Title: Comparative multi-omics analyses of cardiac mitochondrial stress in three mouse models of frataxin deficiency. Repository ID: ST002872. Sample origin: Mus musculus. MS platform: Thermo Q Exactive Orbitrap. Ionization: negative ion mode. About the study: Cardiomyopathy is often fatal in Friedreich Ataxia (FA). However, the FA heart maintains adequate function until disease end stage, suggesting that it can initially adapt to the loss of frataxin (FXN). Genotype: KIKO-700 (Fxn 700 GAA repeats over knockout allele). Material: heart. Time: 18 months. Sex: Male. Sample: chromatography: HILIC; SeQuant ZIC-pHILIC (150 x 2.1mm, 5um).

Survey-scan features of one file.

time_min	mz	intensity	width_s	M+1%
11.95	163.051	1.8e4	11	-
11.95	128.046	1.4e4	17	-
11.97	71.014	1.0e5	23	-
11.97	191.056	6.2e4	417	-
11.97	94.981	4.2e4	58	-
11.97	296.021	4.1e4	16	-
11.97	348.909	3.2e4	10	-
11.97	261.001	2.8e4	16	-
11.97	372.070	2.7e4	8	-
11.97	136.015	1.8e4	8	-
11.99	268.937	4.1e4	15	-
11.99	558.997	3.8e4	15	-
11.99	203.023	3.4e4	82	-
11.99	430.052	3.1e4	11	-
11.99	192.030	2.5e4	99	-
11.99	181.025	2.3e4	27	-
11.99	204.999	2.1e4	33	-
11.99	114.003	1.9e4	30	-
11.99	327.114	1.9e4	20	-
11.99	169.087	1.8e4	6	-
11.99	104.043	1.8e4	37	-
11.99	195.041	1.8e4	25	-
11.99	185.118	1.7e4	22	-
11.99	114.030	1.7e4	25	-
11.99	191.035	1.6e4	20	-
12.01	709.029	1.2e5	13	13
12.01	366.966	8.1e4	11	-
12.01	390.044	7.0e4	15	-
12.01	170.947	6.4e4	18	-
12.01	157.014	5.0e4	15	-
12.01	486.043	4.3e4	13	-
12.01	472.063	3.8e4	9	-
12.01	241.081	3.6e4	18	-
12.01	678.033	2.7e4	11	-
12.01	351.006	2.3e4	9	-
12.01	267.990	2.3e4	9	-
12.03	518.069	1.2e5	16	-
12.03	538.979	1.0e5	10	-
12.03	255.233	9.5e4	210	-
12.03	258.038	9.2e4	13	-
